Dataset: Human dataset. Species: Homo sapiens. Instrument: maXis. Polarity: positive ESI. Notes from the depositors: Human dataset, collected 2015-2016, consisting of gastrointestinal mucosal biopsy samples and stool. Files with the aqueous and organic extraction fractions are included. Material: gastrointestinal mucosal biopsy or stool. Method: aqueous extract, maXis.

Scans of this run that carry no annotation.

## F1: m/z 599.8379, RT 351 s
  102.066, 27.7
  114.051, 20.2
  124.078, 19.5
  131.059, 20.5
  133.084, 100.0
  137.062, 31.2
  144.076, 80.4
  146.094, 36.9
  152.059, 19.9
  166.088, 67.7
  174.073, 37.4
  177.112, 56.0
  178.113, 26.0
  187.091, 18.3
  188.098, 26.0
  196.084, 20.4
  210.117, 27.2
  221.136, 35.7
  265.161, 19.9
  277.092, 19.0
  331.167, 25.9
  437.232, 24.3
  441.237, 19.9
  569.305, 24.0
  587.320, 19.3
  587.567, 23.1
  597.348, 23.2
  598.325, 53.9

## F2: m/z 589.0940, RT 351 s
  102.066, 38.5
  111.070, 19.5
  124.079, 45.2
  133.085, 100.0
  144.074, 47.4
  146.092, 25.3
  155.099, 29.3
  166.087, 49.5
  174.073, 33.0
  175.096, 27.2
  177.113, 78.3
  178.114, 24.7
  188.101, 20.9
  190.120, 18.9
  196.089, 16.2
  207.018, 16.9
  221.138, 30.9
  232.126, 19.0
  265.162, 24.2
  315.159, 16.3
  359.682, 18.1
  437.233, 15.5
  464.213, 16.2
  558.011, 15.5
  569.308, 16.3
  587.312, 17.2
  587.319, 20.9
  587.574, 22.0

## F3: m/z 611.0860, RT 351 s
  102.067, 16.5
  124.080, 28.3
  133.085, 39.6
  139.033, 26.1
  144.077, 68.7
  152.059, 16.1
  161.076, 15.3
  166.089, 35.9
  177.111, 64.7
  188.102, 33.0
  190.113, 15.6
  196.084, 25.3
  204.079, 16.6
  221.138, 17.8
  227.092, 15.7
  232.129, 15.0
  233.074, 24.9
  254.137, 17.5
  287.144, 14.9
  393.212, 16.8
  523.270, 16.4
  569.318, 16.0
  598.580, 16.8
  608.064, 16.4
  609.337, 48.1
  609.580, 33.1
  611.084, 100.0

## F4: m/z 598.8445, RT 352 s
  102.067, 55.7
  124.079, 30.5
  133.086, 100.0
  139.050, 11.4
  144.076, 24.8
  146.094, 20.3
  155.099, 30.1
  166.088, 19.6
  168.108, 17.2
  177.110, 40.8
  188.107, 18.4
  196.083, 12.9
  221.136, 23.5
  232.122, 13.6
  277.093, 11.4
  284.142, 10.6
  349.184, 8.5
  525.285, 11.5

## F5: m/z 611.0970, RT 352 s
  102.067, 39.2
  108.032, 12.9
  124.079, 28.5
  133.086, 100.0
  137.066, 15.9
  139.028, 12.0
  140.035, 14.5
  144.077, 27.5
  146.094, 36.7
  152.057, 20.1
  155.099, 31.1
  161.042, 11.6
  166.091, 35.6
  168.108, 11.9
  174.070, 11.6
  177.111, 77.9
  188.104, 34.2
  189.042, 15.3
  221.135, 16.2
  254.142, 15.7
  277.094, 18.4
  284.138, 15.7
  375.198, 12.9
  393.211, 20.3
  463.252, 13.4
  507.272, 13.9
  593.815, 11.6
  609.342, 13.6

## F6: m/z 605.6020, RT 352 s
  102.067, 67.9
  111.071, 22.1
  113.061, 18.7
  124.079, 46.1
  131.065, 17.0
  133.086, 100.0
  139.048, 17.9
  144.076, 38.0
  146.091, 32.3
  152.061, 25.2
  155.101, 24.4
  161.042, 27.8
  164.101, 20.5
  166.088, 31.3
  177.112, 62.5
  188.102, 18.3
  199.096, 18.8
  210.118, 27.4
  221.137, 33.0
  233.069, 32.8
  287.145, 25.3
  331.176, 20.5
  449.237, 23.0
  525.289, 22.1
  551.282, 18.2
  567.295, 16.9
  569.292, 20.8
  573.319, 17.4

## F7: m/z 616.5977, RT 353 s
  102.067, 32.6
  124.081, 36.5
  131.062, 16.5
  133.085, 87.7
  134.089, 15.3
  138.034, 21.6
  139.046, 15.3
  144.077, 77.5
  146.093, 45.2
  155.096, 21.5
  161.048, 14.8
  166.089, 55.0
  175.092, 14.9
  177.112, 100.0
  181.086, 21.5
  182.060, 14.2
  188.104, 19.2
  196.083, 20.1
  210.114, 18.6
  221.136, 14.9
  232.130, 15.0
  233.067, 15.8
  251.044, 15.4
  349.187, 16.2
  393.208, 14.9
  419.226, 17.6
  481.264, 21.4
  613.337, 20.4

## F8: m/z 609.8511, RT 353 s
  102.066, 55.7
  113.061, 13.9
  117.089, 10.7
  124.080, 51.4
  131.061, 14.5
  133.086, 96.2
  144.076, 49.2
  146.094, 31.1
  152.060, 19.3
  155.098, 35.7
  166.090, 32.9
  168.109, 16.0
  177.111, 100.0
  178.115, 17.2
  188.103, 28.0
  199.091, 9.9
  199.123, 11.2
  210.119, 18.7
  221.135, 16.0
  223.146, 10.2
  232.124, 17.2
  391.204, 10.1
  393.213, 12.6
  437.238, 11.6
  481.266, 11.5
  587.820, 10.4
  598.317, 10.8

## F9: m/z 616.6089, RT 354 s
  102.066, 36.9
  111.072, 8.9
  124.079, 35.8
  131.060, 18.3
  133.085, 100.0
  144.075, 17.2
  146.067, 14.9
  146.091, 13.8
  155.068, 8.5
  166.089, 22.1
  167.097, 8.8
  168.107, 11.0
  174.073, 10.2
  177.113, 41.9
  188.106, 13.7
  190.118, 12.4
  196.086, 19.7
  219.127, 11.7
  221.139, 14.1
  347.168, 8.8
  349.180, 8.0
  375.193, 11.4
  393.206, 10.5
  481.259, 8.4
  569.306, 8.3
  608.320, 9.4
  613.315, 8.0
  613.353, 10.2

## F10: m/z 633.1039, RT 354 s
  102.067, 26.3
  124.082, 20.6
  133.085, 100.0
  139.031, 26.7
  144.077, 79.2
  146.094, 25.2
  155.093, 13.9
  166.088, 62.1
  174.069, 22.5
  175.092, 17.9
  177.111, 79.2
  188.101, 22.7
  189.102, 13.6
  210.113, 19.4
  221.135, 23.0
  232.129, 17.8
  233.065, 14.9
  276.155, 17.7
  309.196, 15.8
  349.178, 13.9
  507.274, 18.5
  525.289, 18.3
  613.338, 16.7
  630.812, 16.5
  631.360, 19.3
  631.598, 37.6
  633.102, 85.3

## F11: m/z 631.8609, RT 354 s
  102.066, 32.6
  113.056, 14.3
  124.079, 27.4
  131.057, 18.0
  133.086, 100.0
  138.030, 15.3
  144.075, 84.5
  146.092, 17.0
  155.100, 17.9
  166.091, 42.7
  168.107, 16.8
  174.069, 13.7
  177.111, 60.8
  178.116, 19.3
  188.103, 47.5
  196.086, 14.4
  199.124, 14.1
  210.113, 14.1
  221.138, 28.4
  254.137, 14.6
  265.163, 14.8
  277.105, 13.4
  309.186, 15.4
  394.198, 14.8
  525.284, 21.6
  569.310, 15.0
  613.330, 20.0
  629.827, 13.8

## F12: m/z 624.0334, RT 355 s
  102.067, 1.2
  133.085, 2.1
  177.112, 1.8
  331.953, 1.2
  351.958, 1.2
  393.970, 2.3
  413.976, 1.8
  415.972, 1.5
  455.988, 1.8
  475.994, 2.5
  477.988, 4.1
  540.005, 10.8
  541.008, 1.5
  558.014, 4.1
  622.029, 100.0
  624.031, 2.6

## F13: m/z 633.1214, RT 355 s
  102.067, 42.4
  113.061, 6.3
  124.080, 41.6
  133.085, 100.0
  134.091, 7.3
  144.076, 30.8
  146.092, 39.2
  152.062, 7.6
  155.097, 14.2
  166.089, 21.6
  168.106, 6.9
  174.075, 7.2
  175.094, 8.8
  177.111, 51.6
  188.102, 14.8
  196.085, 7.2
  210.113, 7.1
  212.134, 6.5
  221.139, 14.7
  232.129, 10.5
  287.144, 7.7
  437.232, 8.6
  569.314, 8.4
  613.329, 8.3
  622.032, 8.5
  631.345, 15.1
  631.605, 6.4

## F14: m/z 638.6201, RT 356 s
  102.067, 51.6
  124.079, 65.3
  133.086, 95.6
  138.037, 14.5
  144.077, 88.0
  146.093, 46.2
  155.097, 24.5
  166.089, 61.0
  175.090, 30.7
  177.111, 100.0
  178.114, 24.0
  188.099, 40.1
  190.115, 18.3
  210.114, 32.5
  218.103, 14.5
  221.137, 37.8
  225.117, 13.1
  232.124, 22.6
  254.144, 15.3
  393.207, 21.5
  471.742, 14.2
  481.258, 23.4
  525.284, 14.2
  569.308, 17.6
  602.025, 25.8
  621.837, 19.8
  626.081, 12.5
  626.334, 12.5

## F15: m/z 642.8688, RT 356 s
  89.062, 8.3
  102.067, 46.9
  124.079, 47.0
  133.086, 100.0
  134.091, 8.1
  144.076, 15.4
  146.092, 11.9
  152.058, 7.5
  155.097, 27.6
  166.089, 26.6
  175.093, 13.2
  177.111, 42.3
  178.115, 8.8
  188.102, 14.3
  190.119, 8.2
  196.089, 8.3
  199.125, 7.9
  210.119, 21.6
  221.138, 26.0
  232.128, 9.7
  239.146, 7.4
  240.114, 8.6
  393.206, 6.7
  419.219, 6.9
  435.225, 7.1
  481.263, 7.6
  507.277, 6.7
  602.020, 8.4

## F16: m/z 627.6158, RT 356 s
  102.067, 43.5
  115.075, 12.7
  124.080, 64.4
  133.085, 100.0
  144.077, 26.4
  146.091, 37.9
  155.096, 17.5
  160.045, 14.2
  161.066, 14.2
  166.089, 42.1
  168.104, 17.4
  177.113, 67.3
  188.103, 17.0
  189.048, 12.0
  199.096, 17.5
  215.134, 12.2
  221.139, 21.8
  254.004, 13.0
  277.094, 12.4
  295.162, 13.0
  349.181, 12.2
  350.181, 12.2
  372.684, 12.8
  393.203, 12.0
  481.262, 17.4
  537.319, 12.0
  624.036, 29.7
  625.027, 25.9

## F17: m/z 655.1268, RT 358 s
  102.066, 53.4
  122.065, 8.4
  124.079, 54.5
  131.069, 9.6
  133.086, 100.0
  134.087, 15.4
  144.075, 45.5
  146.093, 33.3
  155.100, 28.2
  159.100, 8.4
  164.097, 7.4
  166.089, 27.4
  168.106, 13.9
  174.070, 9.5
  175.094, 8.3
  177.111, 89.6
  178.113, 11.0
  188.101, 16.8
  196.081, 8.2
  210.114, 8.2
  218.103, 8.9
  221.136, 19.0
  232.126, 7.8
  254.146, 10.1
  277.099, 9.7
  613.331, 8.9
  653.609, 17.2
  655.117, 40.7

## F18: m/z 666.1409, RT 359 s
  102.067, 43.9
  111.070, 9.4
  124.080, 49.4
  133.085, 100.0
  134.089, 6.9
  144.077, 26.1
  146.093, 25.5
  155.098, 23.6
  166.088, 18.2
  168.106, 9.4
  174.073, 9.1
  175.095, 10.7
  177.112, 55.0
  178.115, 5.9
  188.104, 12.4
  190.120, 6.9
  196.086, 6.8
  199.125, 8.0
  210.111, 6.9
  221.136, 20.2
  232.127, 5.8
  254.143, 13.2
  265.166, 5.7
  309.187, 7.1
  437.230, 7.2
  622.033, 9.2
  657.364, 5.6
  664.621, 8.0

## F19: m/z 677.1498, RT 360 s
  102.067, 49.3
  115.074, 8.3
  124.080, 57.0
  131.067, 6.3
  133.086, 100.0
  137.061, 6.6
  139.054, 6.7
  144.076, 21.1
  146.093, 29.4
  152.058, 8.6
  155.098, 22.9
  166.089, 26.1
  168.104, 10.9
  174.072, 6.4
  175.094, 14.5
  177.112, 64.5
  188.102, 13.0
  190.121, 8.1
  199.095, 7.2
  199.124, 11.8
  210.115, 15.3
  221.138, 17.8
  232.128, 10.9
  243.118, 7.3
  254.141, 6.6
  507.279, 8.7
  675.378, 6.6
  675.619, 8.0

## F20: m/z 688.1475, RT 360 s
  102.067, 45.5
  115.077, 5.4
  124.079, 35.5
  131.069, 11.7
  133.086, 100.0
  134.089, 9.3
  139.029, 5.9
  144.076, 29.2
  146.093, 38.9
  155.098, 24.5
  166.090, 22.6
  168.106, 8.7
  174.073, 5.7
  175.094, 14.6
  177.111, 82.2
  178.115, 5.8
  188.103, 21.1
  190.119, 6.3
  199.093, 5.5
  210.114, 8.9
  221.138, 19.2
  232.128, 18.6
  233.069, 5.9
  254.145, 11.7
  481.254, 5.9
  569.312, 7.6
  686.372, 10.2
  686.629, 10.6

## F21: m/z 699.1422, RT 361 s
  102.068, 36.7
  124.080, 28.6
  131.062, 9.1
  133.085, 98.7
  137.061, 10.0
  144.077, 37.4
  146.094, 21.4
  152.056, 13.2
  155.098, 16.4
  166.088, 43.0
  168.106, 14.1
  175.092, 12.6
  177.111, 75.6
  178.113, 9.0
  183.057, 9.1
  188.103, 21.2
  196.084, 7.9
  210.115, 21.1
  218.102, 8.4
  221.136, 23.7
  232.127, 12.2
  233.070, 9.2
  254.143, 11.0
  331.170, 9.7
  525.285, 13.5
  697.388, 13.0
  697.635, 21.9
  699.141, 100.0

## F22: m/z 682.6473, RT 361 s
  102.067, 30.0
  124.081, 23.8
  131.064, 27.7
  133.086, 100.0
  134.091, 12.6
  144.076, 57.2
  146.093, 31.9
  152.058, 9.4
  155.096, 20.3
  166.088, 52.0
  168.104, 15.6
  174.074, 18.2
  177.112, 96.2
  178.113, 14.0
  188.101, 34.2
  193.110, 9.9
  196.085, 13.4
  199.096, 12.6
  210.115, 13.1
  221.141, 21.0
  232.128, 14.1
  233.074, 12.8
  236.121, 13.1
  287.151, 14.1
  393.208, 14.6
  481.263, 24.4
  595.326, 11.1
  622.025, 34.7

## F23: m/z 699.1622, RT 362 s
  102.066, 26.3
  111.072, 7.8
  117.090, 11.0
  120.079, 4.2
  124.080, 34.4
  131.071, 5.5
  133.085, 100.0
  134.092, 4.5
  144.077, 24.9
  146.094, 26.3
  152.060, 6.3
  155.099, 20.1
  166.089, 16.4
  168.107, 6.8
  175.095, 9.4
  177.112, 48.5
  178.117, 6.0
  188.103, 11.2
  190.118, 6.3
  199.121, 4.2
  210.115, 9.5
  221.140, 14.6
  232.125, 7.4
  254.138, 6.0
  265.166, 6.1
  393.213, 5.0
  697.386, 5.9
  697.634, 7.8

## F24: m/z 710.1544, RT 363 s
  102.067, 61.3
  117.091, 7.3
  124.080, 41.9
  131.067, 12.2
  133.086, 100.0
  134.088, 10.2
  144.076, 33.8
  146.094, 39.8
  152.061, 10.3
  155.098, 27.0
  166.089, 31.6
  168.106, 16.4
  174.073, 7.4
  175.092, 15.7
  177.112, 86.8
  178.114, 13.2
  188.104, 17.6
  199.125, 10.3
  210.116, 20.3
  219.116, 7.2
  221.137, 23.3
  232.132, 13.9
  265.160, 8.1
  309.186, 6.9
  569.308, 6.9
  708.384, 12.1
  708.646, 18.1
  710.146, 80.2

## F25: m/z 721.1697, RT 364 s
  102.067, 25.9
  113.060, 6.2
  117.092, 8.0
  124.079, 41.5
  133.086, 100.0
  144.076, 28.6
  146.094, 18.8
  155.099, 34.9
  166.089, 24.8
  168.106, 9.9
  174.073, 7.1
  177.112, 71.7
  178.114, 15.9
  182.068, 5.4
  188.103, 17.5
  190.122, 5.5
  196.086, 8.4
  199.094, 5.7
  199.123, 7.0
  210.115, 11.7
  221.137, 24.4
  232.128, 11.5
  254.142, 8.1
  265.163, 7.9
  276.155, 5.8
  437.234, 6.2
  719.397, 11.9
  719.654, 11.2

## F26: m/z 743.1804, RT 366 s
  102.067, 36.6
  117.090, 7.5
  124.080, 43.5
  133.085, 100.0
  134.087, 8.8
  144.076, 25.4
  146.093, 34.6
  155.098, 23.5
  166.088, 37.2
  168.107, 14.1
  174.075, 6.2
  175.096, 9.7
  177.111, 67.7
  188.101, 21.7
  190.118, 9.5
  193.109, 6.3
  199.095, 5.6
  199.123, 7.5
  210.116, 13.7
  221.139, 21.0
  232.126, 11.9
  235.789, 5.8
  254.143, 7.1
  265.164, 8.2
  479.249, 5.7
  701.386, 5.2
  741.399, 11.9
  741.663, 12.1

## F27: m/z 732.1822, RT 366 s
  102.067, 27.1
  115.074, 6.7
  117.091, 14.0
  124.079, 38.0
  133.085, 100.0
  144.076, 28.7
  146.093, 25.5
  152.060, 7.2
  155.099, 13.0
  157.085, 6.4
  166.089, 28.4
  168.105, 15.4
  175.094, 5.9
  177.112, 83.3
  178.115, 9.3
  188.102, 28.6
  199.092, 7.6
  199.119, 6.1
  210.115, 16.3
  219.120, 6.1
  221.135, 14.3
  232.130, 9.5
  233.077, 7.1
  254.141, 6.1
  265.163, 9.7
  283.175, 6.6
  657.364, 6.6
  730.658, 18.7

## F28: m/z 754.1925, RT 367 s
  102.066, 38.9
  111.073, 7.2
  124.080, 37.2
  133.086, 100.0
  134.089, 7.1
  144.077, 32.3
  146.092, 36.8
  155.099, 26.2
  161.115, 10.8
  166.088, 28.2
  168.106, 11.8
  174.073, 10.3
  175.093, 10.1
  177.112, 57.9
  178.116, 9.3
  188.102, 19.8
  190.118, 13.7
  210.115, 16.3
  221.137, 22.4
  232.130, 14.1
  254.140, 6.6
  265.164, 5.7
  613.329, 6.3
  639.354, 8.9
  751.177, 6.2
  751.426, 7.3
  752.416, 15.0
  752.674, 12.2

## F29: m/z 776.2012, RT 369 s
  102.067, 36.7
  115.074, 9.0
  117.091, 8.0
  124.081, 55.1
  131.068, 17.8
  133.085, 100.0
  137.062, 9.5
  139.051, 6.9
  144.075, 26.7
  146.093, 46.4
  155.097, 18.0
  166.089, 38.4
  168.105, 10.3
  175.094, 11.1
  177.111, 84.0
  178.115, 9.2
  188.103, 17.9
  199.122, 13.4
  210.118, 17.9
  221.138, 33.3
  232.127, 18.3
  235.793, 7.4
  254.139, 9.1
  265.163, 7.0
  463.257, 6.8
  639.358, 6.7
  774.422, 13.7
  774.684, 13.5

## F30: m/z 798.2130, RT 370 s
  102.067, 29.3
  113.060, 9.5
  117.090, 10.0
  124.080, 27.0
  133.086, 100.0
  134.089, 6.9
  144.076, 28.4
  146.093, 22.4
  155.099, 29.6
  159.101, 7.5
  166.090, 22.8
  168.105, 14.6
  175.092, 10.5
  177.112, 87.6
  178.115, 8.3
  188.102, 22.9
  190.117, 8.6
  199.123, 8.8
  210.116, 15.1
  221.138, 26.2
  232.125, 16.7
  254.141, 6.6
  265.161, 10.7
  331.168, 6.1
  375.199, 8.3
  745.410, 6.3
  796.451, 7.0
  796.698, 17.4
